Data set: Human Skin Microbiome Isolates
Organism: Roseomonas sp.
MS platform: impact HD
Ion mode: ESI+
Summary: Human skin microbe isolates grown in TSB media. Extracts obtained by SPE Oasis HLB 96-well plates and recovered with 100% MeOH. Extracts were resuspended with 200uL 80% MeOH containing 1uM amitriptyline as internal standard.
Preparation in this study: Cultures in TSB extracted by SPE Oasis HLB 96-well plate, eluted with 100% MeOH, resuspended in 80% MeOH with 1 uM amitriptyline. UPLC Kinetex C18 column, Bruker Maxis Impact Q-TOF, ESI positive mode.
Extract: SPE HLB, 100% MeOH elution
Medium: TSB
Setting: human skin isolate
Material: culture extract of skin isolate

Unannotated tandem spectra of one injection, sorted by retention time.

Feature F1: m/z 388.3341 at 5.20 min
114.0621 ... 10.02
130.9729 ... 9.56
132.0757 ... 53.91
133.0786 ... 4.76
148.9892 ... 6.23
150.0860 ... 4.88
225.0285 ... 4.13
283.2497 ... 100.00
284.2532 ... 27.22
388.3348 ... 15.87

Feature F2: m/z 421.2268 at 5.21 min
84.0511 ... 10.20
120.0521 ... 7.60
130.9752 ... 100.00
146.9554 ... 39.14
148.9875 ... 44.02
167.0004 ... 22.47
203.0256 ... 8.84
205.0205 ... 7.28
221.0368 ... 36.33
246.9714 ... 8.74
289.9278 ... 7.28
321.1313 ... 44.85
322.1377 ... 15.41
419.1781 ... 22.06
421.2253 ... 99.90

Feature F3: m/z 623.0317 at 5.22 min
269.9219 ... 4.98
289.9311 ... 7.35
329.9478 ... 5.04
331.9441 ... 12.63
351.9521 ... 8.90
353.9470 ... 5.66
393.9628 ... 22.17
395.9594 ... 4.76
413.9700 ... 14.69
415.9656 ... 13.51
455.9820 ... 22.06
457.9792 ... 6.22
475.9887 ... 22.94
477.9858 ... 36.86
540.0029 ... 100.00
541.0062 ... 9.38
558.0143 ... 29.48
623.0314 ... 90.85

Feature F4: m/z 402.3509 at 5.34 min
269.2312 ... 4.55
283.2499 ... 100.00
284.2542 ... 26.64
285.2576 ... 5.41
402.3472 ... 5.69

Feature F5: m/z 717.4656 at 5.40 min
86.0613 ... 4.10
194.9827 ... 100.00
523.4696 ... 25.54
524.4685 ... 7.35
525.4752 ... 4.94
545.4529 ... 5.86
717.4710 ... 17.15

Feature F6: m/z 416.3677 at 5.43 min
119.0580 ... 4.23
228.9585 ... 6.90
297.2662 ... 100.00
298.2704 ... 24.67
416.3640 ... 7.87

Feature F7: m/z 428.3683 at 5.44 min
83.0530 ... 4.32
309.2683 ... 100.00
310.2709 ... 28.91
311.2743 ... 4.62
428.3673 ... 12.39

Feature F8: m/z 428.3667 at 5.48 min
309.2673 ... 100.00
310.2702 ... 20.75
311.2719 ... 5.02
428.3710 ... 6.68

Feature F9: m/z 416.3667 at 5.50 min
119.0572 ... 5.20
283.2501 ... 100.00
284.2535 ... 30.42
297.2663 ... 76.56
298.2708 ... 23.02
416.3649 ... 13.71

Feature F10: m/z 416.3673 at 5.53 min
283.2501 ... 100.00
284.2523 ... 19.89
297.2664 ... 43.68
298.2688 ... 14.54
416.3676 ... 7.81

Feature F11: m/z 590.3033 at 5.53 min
86.0681 ... 4.62
311.2831 ... 100.00
312.2858 ... 14.39
510.3418 ... 9.47
547.2898 ... 10.42
548.2910 ... 5.92
588.3886 ... 4.20

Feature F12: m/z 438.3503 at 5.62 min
132.0758 ... 60.45
133.0777 ... 4.59
211.1259 ... 5.07
229.1370 ... 10.13
283.2451 ... 4.78
326.1934 ... 4.35
395.1560 ... 49.07
396.1597 ... 15.00
397.1855 ... 4.25
413.1671 ... 3.44
438.3499 ... 100.00

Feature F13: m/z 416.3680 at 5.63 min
70.0303 ... 4.55
114.0636 ... 8.53
132.0753 ... 81.01
133.0780 ... 5.40
150.0875 ... 10.11
283.2486 ... 8.29
311.2834 ... 100.00
312.2867 ... 29.71
416.3689 ... 23.36

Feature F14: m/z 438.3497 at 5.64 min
97.0715 ... 3.58
116.0424 ... 4.73
132.0760 ... 64.70
183.1257 ... 3.93
229.1391 ... 7.81
395.1571 ... 29.76
396.1598 ... 10.45
397.1583 ... 3.63
438.3494 ... 100.00

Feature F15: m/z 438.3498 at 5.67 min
116.0430 ... 4.78
132.0753 ... 50.44
183.1274 ... 5.73
211.1223 ... 7.41
229.1385 ... 7.83
309.2641 ... 4.36
395.1559 ... 13.98
396.1568 ... 3.47
398.2374 ... 4.31
436.2965 ... 4.83
438.3492 ... 100.00

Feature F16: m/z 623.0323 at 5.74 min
269.9228 ... 4.60
289.9304 ... 7.10
290.9138 ... 4.67
331.9431 ... 13.46
351.9504 ... 9.15
353.9454 ... 4.25
393.9638 ... 23.42
411.9740 ... 4.32
413.9706 ... 14.79
415.9651 ... 12.09
455.9826 ... 19.40
457.9795 ... 6.13
475.9893 ... 22.03
477.9839 ... 37.55
540.0031 ... 100.00
541.0036 ... 7.62
558.0141 ... 34.43
623.0313 ... 86.64

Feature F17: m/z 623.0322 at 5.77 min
269.9218 ... 5.58
287.9348 ... 4.81
289.9312 ... 7.00
290.9142 ... 4.81
331.9437 ... 11.79
351.9514 ... 8.75
373.9571 ... 5.31
393.9632 ... 22.97
413.9707 ... 14.16
415.9654 ... 14.23
455.9826 ... 19.16
457.9811 ... 6.19
475.9893 ... 20.00
477.9856 ... 38.24
540.0037 ... 100.00
541.0071 ... 9.49
558.0149 ... 29.81
623.0314 ... 87.61

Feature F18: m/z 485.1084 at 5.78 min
209.0649 ... 5.27
485.1087 ... 100.00

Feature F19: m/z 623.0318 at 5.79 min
125.9647 ... 5.74
287.9339 ... 5.30
289.9315 ... 8.14
331.9431 ... 13.46
351.9508 ... 7.69
353.9467 ... 4.57
373.9555 ... 4.58
393.9644 ... 20.38
413.9705 ... 13.10
415.9665 ... 11.64
455.9822 ... 19.43
457.9779 ... 6.76
475.9902 ... 21.51
477.9852 ... 38.08
540.0038 ... 100.00
541.0053 ... 9.87
558.0139 ... 30.72
623.0317 ... 82.51

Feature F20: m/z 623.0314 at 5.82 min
289.9309 ... 6.62
290.9152 ... 4.75
329.9488 ... 4.58
331.9428 ... 14.77
333.9382 ... 4.58
351.9497 ... 9.52
353.9471 ... 5.61
393.9631 ... 23.54
413.9701 ... 17.05
415.9661 ... 13.38
455.9832 ... 20.81
457.9801 ... 5.51
475.9899 ... 23.87
477.9852 ... 35.03
540.0034 ... 100.00
541.0061 ... 8.61
558.0144 ... 30.78
623.0323 ... 84.45

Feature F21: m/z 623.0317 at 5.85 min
125.9646 ... 4.81
269.9235 ... 4.73
289.9314 ... 7.25
331.9433 ... 10.57
351.9509 ... 8.83
353.9465 ... 5.11
373.9568 ... 4.54
393.9639 ... 23.69
413.9714 ... 13.19
415.9654 ... 13.93
455.9833 ... 18.40
457.9782 ... 6.14
475.9900 ... 25.65
477.9860 ... 37.28
540.0042 ... 100.00
541.0067 ... 8.86
558.0148 ... 29.89
623.0326 ... 81.60

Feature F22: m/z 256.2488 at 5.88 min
74.0281 ... 2.71
81.0359 ... 2.21
88.0430 ... 4.82
100.0446 ... 3.18
102.0620 ... 10.11
116.0761 ... 2.28
130.0980 ... 2.65
155.0365 ... 2.38
186.1650 ... 2.28
200.1813 ... 3.18
256.2483 ... 100.00

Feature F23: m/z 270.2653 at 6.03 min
74.0260 ... 6.74
88.0438 ... 8.54
102.0624 ... 15.81
148.0666 ... 5.24
270.2647 ... 100.00

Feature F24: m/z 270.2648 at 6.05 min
88.0442 ... 10.43
270.2649 ... 100.00

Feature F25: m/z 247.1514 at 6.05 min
83.0265 ... 6.20
98.0296 ... 8.75
103.0249 ... 4.76
107.0291 ... 8.29
120.0530 ... 18.08
124.0596 ... 100.00
125.0629 ... 9.47
148.0624 ... 27.42
154.0505 ... 13.51
174.1060 ... 4.31
189.0922 ... 4.50
206.1185 ... 4.37

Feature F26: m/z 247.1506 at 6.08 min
83.0269 ... 7.43
98.0285 ... 5.14
103.0243 ... 6.31
107.0325 ... 7.92
120.0529 ... 20.36
124.0603 ... 100.00
125.0645 ... 5.14
148.0630 ... 15.91
153.0435 ... 4.39
154.0497 ... 23.02
165.0917 ... 5.20
172.0895 ... 8.36

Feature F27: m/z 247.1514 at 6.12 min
70.0286 ... 4.58
98.0273 ... 10.96
107.0293 ... 5.69
120.0512 ... 16.10
124.0599 ... 100.00
125.0614 ... 12.01
148.0615 ... 16.65
149.0611 ... 6.32
154.0482 ... 8.61
165.0919 ... 9.99

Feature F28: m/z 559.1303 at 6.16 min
223.0489 ... 2.98
559.1309 ... 100.00

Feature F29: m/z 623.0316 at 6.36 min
269.9236 ... 5.25
289.9286 ... 5.92
291.9272 ... 4.50
331.9433 ... 12.92
351.9512 ... 7.82
353.9460 ... 4.40
373.9565 ... 5.69
393.9641 ... 25.05
413.9706 ... 14.24
415.9671 ... 14.09
455.9817 ... 20.00
457.9790 ... 6.52
475.9896 ... 26.09
477.9854 ... 37.37
540.0042 ... 100.00
541.0068 ... 9.55
558.0149 ... 35.00
623.0316 ... 95.79

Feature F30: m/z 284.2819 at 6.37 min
88.0429 ... 10.57
100.0469 ... 2.46
102.0613 ... 8.44
114.0624 ... 2.21
116.0756 ... 2.24
121.0733 ... 2.06
130.0961 ... 3.02
284.2810 ... 100.00

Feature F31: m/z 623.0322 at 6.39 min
287.9358 ... 4.66
289.9312 ... 8.89
291.9257 ... 4.92
331.9434 ... 11.58
351.9512 ... 8.68
373.9565 ... 5.12
393.9634 ... 27.10
413.9700 ... 12.77
415.9652 ... 13.07
455.9817 ... 22.46
457.9790 ... 4.82
475.9898 ... 23.34
477.9845 ... 38.56
540.0038 ... 100.00
541.0050 ... 10.97
558.0149 ... 30.73
559.0177 ... 4.24
623.0312 ... 91.07

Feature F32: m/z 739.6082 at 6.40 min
176.9700 ... 4.45
194.9831 ... 19.89
198.9553 ... 21.44
381.2901 ... 100.00
382.2933 ... 34.16
385.2269 ... 18.01
475.2320 ... 4.66
497.2259 ... 5.97
551.4976 ... 10.56
565.5229 ... 4.19
644.0023 ... 4.88

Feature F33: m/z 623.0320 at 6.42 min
269.9234 ... 5.53
287.9335 ... 4.98
289.9314 ... 7.56
329.9479 ... 4.87
331.9427 ... 12.02
351.9507 ... 8.51
393.9642 ... 22.46
413.9700 ... 15.18
415.9657 ... 14.42
455.9831 ... 17.87
457.9813 ... 5.75
475.9892 ... 23.74
477.9846 ... 37.82
478.9810 ... 5.35
540.0037 ... 99.02
541.0048 ... 9.31
558.0156 ... 32.19
623.0318 ... 100.00

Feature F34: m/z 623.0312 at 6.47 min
125.9645 ... 5.09
269.9227 ... 4.42
289.9312 ... 6.41
331.9433 ... 13.21
351.9509 ... 9.82
353.9464 ... 4.73
373.9567 ... 4.56
393.9629 ... 22.84
413.9695 ... 14.84
415.9651 ... 15.34
455.9810 ... 18.41
457.9780 ... 5.19
475.9897 ... 20.52
477.9847 ... 36.48
540.0034 ... 100.00
541.0065 ... 9.88
558.0135 ... 30.14
623.0317 ... 87.14

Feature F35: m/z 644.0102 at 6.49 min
255.2151 ... 31.40
256.2220 ... 5.93
283.2505 ... 100.00
284.2531 ... 27.81
311.2813 ... 25.02
312.2856 ... 9.45
391.2985 ... 4.08
523.4714 ... 4.45
640.5908 ... 13.66
641.5936 ... 16.56
642.4242 ... 4.51
644.0013 ... 5.81

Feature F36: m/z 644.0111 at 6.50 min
255.2178 ... 37.06
256.2203 ... 7.92
283.2506 ... 100.00
284.2520 ... 40.31
311.2827 ... 42.50
312.2833 ... 15.14
545.4572 ... 4.74
640.5849 ... 16.27
641.4111 ... 4.95
641.5911 ... 8.77
644.0076 ... 7.78

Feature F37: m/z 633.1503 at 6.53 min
223.0453 ... 4.18
225.0269 ... 2.46
225.0414 ... 3.54
268.9838 ... 1.78
284.9942 ... 1.78
286.9899 ... 2.40
300.0539 ... 2.86
311.2752 ... 1.61
355.0610 ... 3.52
356.0573 ... 2.82
357.0648 ... 4.33
371.0949 ... 1.46
631.3397 ... 1.61
633.1501 ... 100.00

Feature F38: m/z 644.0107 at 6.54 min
255.2179 ... 22.52
256.2176 ... 7.71
283.2502 ... 100.00
284.2542 ... 22.34
311.2806 ... 20.80
312.2856 ... 7.05
640.5889 ... 13.00
641.5851 ... 14.86
644.0164 ... 7.01

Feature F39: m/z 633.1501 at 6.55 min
223.0420 ... 2.50
225.0251 ... 3.03
225.0545 ... 1.64
283.0381 ... 1.61
284.9971 ... 1.94
285.9978 ... 1.83
286.9930 ... 2.12
299.0539 ... 2.05
301.0482 ... 3.56
343.0052 ... 0.98
355.0624 ... 4.15
356.0628 ... 3.18
357.0587 ... 3.63
359.0177 ... 1.29
360.0208 ... 0.93
361.0179 ... 2.25
373.0809 ... 1.80
633.1489 ... 100.00

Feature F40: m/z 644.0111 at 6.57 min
255.2178 ... 21.47
256.2173 ... 8.98
283.2504 ... 100.00
284.2529 ... 27.59
311.2833 ... 28.25
523.4837 ... 4.90
640.5867 ... 20.43
641.5902 ... 18.18
642.4384 ... 4.46
644.0065 ... 8.48

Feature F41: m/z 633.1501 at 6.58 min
223.0440 ... 2.88
224.0446 ... 1.18
225.0259 ... 3.81
226.0309 ... 1.20
281.0359 ... 1.05
284.9977 ... 1.86
285.9947 ... 1.08
286.9981 ... 1.51
299.0507 ... 2.89
300.0508 ... 1.36
301.0463 ... 2.26
355.0625 ... 1.66
356.0590 ... 2.59
357.0581 ... 6.20
358.0581 ... 0.87
359.0548 ... 1.05
361.0211 ... 1.75
633.1486 ... 100.00

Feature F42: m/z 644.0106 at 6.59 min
255.2188 ... 25.42
283.2499 ... 100.00
284.2521 ... 22.02
285.2585 ... 4.21
311.2802 ... 29.32
312.2902 ... 4.92
523.4648 ... 5.78
640.5906 ... 20.96
641.5903 ... 14.26
642.4201 ... 14.40
644.0100 ... 8.93

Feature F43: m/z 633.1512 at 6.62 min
73.0117 ... 9.82
301.0424 ... 7.21
357.0609 ... 4.81
633.1495 ... 100.00

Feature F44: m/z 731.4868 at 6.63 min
194.9830 ... 100.00
195.9858 ... 5.44
537.4860 ... 13.68
538.4905 ... 8.37
559.4692 ... 4.45
731.4875 ... 13.56

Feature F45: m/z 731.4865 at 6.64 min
194.9831 ... 100.00
195.9860 ... 5.57
537.4828 ... 19.41
538.4868 ... 7.21
728.4984 ... 4.49
729.5010 ... 5.29
731.4877 ... 13.59

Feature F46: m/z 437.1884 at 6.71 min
170.0460 ... 5.16
183.1295 ... 7.50
184.8691 ... 6.72
211.1248 ... 6.02
229.1356 ... 14.77
437.1887 ... 100.00

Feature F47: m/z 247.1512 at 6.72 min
83.0269 ... 4.53
107.0322 ... 7.52
120.0536 ... 6.15
124.0599 ... 100.00
125.0635 ... 12.68
148.0627 ... 28.61
154.0496 ... 6.25
165.0907 ... 11.99

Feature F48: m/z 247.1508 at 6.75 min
107.0319 ... 11.87
120.0534 ... 7.64
124.0597 ... 100.00
125.0639 ... 4.33
148.0622 ... 22.20
154.0492 ... 8.87
165.0939 ... 7.51

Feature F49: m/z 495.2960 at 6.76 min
437.1843 ... 4.83
493.2287 ... 4.42
495.2956 ... 100.00

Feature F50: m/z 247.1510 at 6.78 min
83.0280 ... 5.72
98.0309 ... 4.85
107.0307 ... 5.85
120.0533 ... 9.83
124.0593 ... 100.00
125.0615 ... 9.90
148.0628 ... 34.42
154.0489 ... 5.08
165.0903 ... 11.84

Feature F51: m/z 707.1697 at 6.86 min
83.0519 ... 1.89
95.0558 ... 2.43
123.0902 ... 2.32
194.9843 ... 9.31
223.0456 ... 3.69
299.0476 ... 1.87
300.0482 ... 1.85
355.0608 ... 5.16
356.0634 ... 4.39
357.0592 ... 5.74
361.0172 ... 5.25
509.4541 ... 1.78
523.4668 ... 2.27
537.4870 ... 30.15
538.4851 ... 9.69
551.3226 ... 2.80
704.4465 ... 2.36
707.1701 ... 100.00

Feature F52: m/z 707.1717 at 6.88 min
81.0364 ... 1.79
194.9834 ... 6.88
223.0492 ... 1.85
224.0456 ... 1.83
284.9974 ... 2.88
299.0518 ... 1.92
299.2430 ... 1.36
300.0478 ... 1.37
301.0440 ... 1.74
355.0587 ... 4.34
356.0618 ... 1.96
357.0579 ... 4.99
358.0588 ... 1.95
361.0201 ... 1.83
431.0810 ... 1.64
537.4852 ... 16.10
538.4891 ... 5.02
707.1705 ... 100.00

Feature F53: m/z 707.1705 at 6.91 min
194.9825 ... 5.87
223.0475 ... 3.27
224.0512 ... 1.33
225.0424 ... 1.32
284.9978 ... 2.00
286.9990 ... 1.31
299.0494 ... 3.81
300.0502 ... 2.16
301.0504 ... 1.82
355.0580 ... 4.02
356.0619 ... 2.30
357.0581 ... 5.18
359.0220 ... 2.87
361.0189 ... 2.15
537.4855 ... 14.87
538.4882 ... 3.91
551.3287 ... 1.43
707.1707 ... 100.00

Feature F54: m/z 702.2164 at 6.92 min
194.9820 ... 39.14
223.0448 ... 45.07
224.0470 ... 13.24
225.0257 ... 20.52
281.0371 ... 11.10
284.9954 ... 38.57
299.0491 ... 39.89
300.0478 ... 16.32
301.0454 ... 10.20
341.0093 ... 10.57
355.0602 ... 100.00
356.0610 ... 38.87
357.0587 ... 16.53
359.0192 ... 40.33
360.0224 ... 15.99
361.0227 ... 11.10
371.0911 ... 24.88
429.0797 ... 23.28

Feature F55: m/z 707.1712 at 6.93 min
194.9840 ... 8.34
281.0383 ... 2.38
285.0058 ... 1.97
299.0493 ... 3.68
300.0452 ... 2.01
355.0593 ... 5.40
356.0616 ... 4.09
357.0587 ... 8.44
359.0215 ... 2.72
360.0229 ... 2.10
361.0197 ... 2.85
431.0736 ... 2.57
495.2656 ... 3.10
537.4848 ... 22.05
538.4907 ... 8.23
551.3318 ... 2.00
608.3869 ... 2.37
707.1703 ... 100.00

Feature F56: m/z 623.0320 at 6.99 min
289.9297 ... 5.93
290.9151 ... 4.60
291.9262 ... 4.57
331.9430 ... 11.67
333.9388 ... 4.68
351.9507 ... 9.00
353.9462 ... 4.97
393.9634 ... 21.13
413.9695 ... 13.50
415.9661 ... 13.89
455.9821 ... 17.69
457.9778 ... 7.42
475.9893 ... 22.19
477.9845 ... 36.13
540.0030 ... 100.00
541.0063 ... 9.14
558.0142 ... 31.33
623.0313 ... 85.39

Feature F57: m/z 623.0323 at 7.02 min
125.9640 ... 4.41
289.9303 ... 5.72
331.9439 ... 10.32
351.9514 ... 10.39
353.9458 ... 4.85
373.9555 ... 4.57
393.9640 ... 22.24
395.9594 ... 4.21
413.9703 ... 13.01
415.9652 ... 12.20
455.9828 ... 20.33
457.9777 ... 7.91
475.9895 ... 20.73
477.9849 ... 38.53
540.0038 ... 100.00
541.0072 ... 10.71
558.0149 ... 33.40
623.0316 ... 94.18

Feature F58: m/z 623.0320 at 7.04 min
287.9351 ... 4.38
289.9311 ... 5.90
290.9145 ... 4.94
331.9434 ... 12.80
351.9514 ... 8.49
353.9469 ... 5.11
393.9635 ... 21.07
395.9596 ... 4.54
413.9699 ... 15.39
415.9649 ... 14.28
455.9821 ... 20.61
457.9781 ... 6.57
475.9897 ... 21.91
477.9852 ... 37.86
540.0035 ... 100.00
541.0073 ... 10.08
558.0148 ... 31.37
623.0316 ... 95.55

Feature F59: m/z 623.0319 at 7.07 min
269.9233 ... 4.46
289.9287 ... 6.98
290.9154 ... 4.93
291.9256 ... 4.55
329.9486 ... 4.51
331.9438 ... 11.93
351.9511 ... 8.55
393.9636 ... 24.54
413.9712 ... 14.57
415.9662 ... 13.68
455.9833 ... 19.50
457.9797 ... 6.41
475.9894 ... 21.55
477.9849 ... 37.69
540.0042 ... 100.00
541.0073 ... 8.79
558.0146 ... 31.41
623.0331 ... 90.10

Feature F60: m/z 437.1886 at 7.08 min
109.0712 ... 5.09
172.9959 ... 5.46
209.0644 ... 5.09
211.1278 ... 6.12
229.1383 ... 11.13
437.1881 ... 100.00
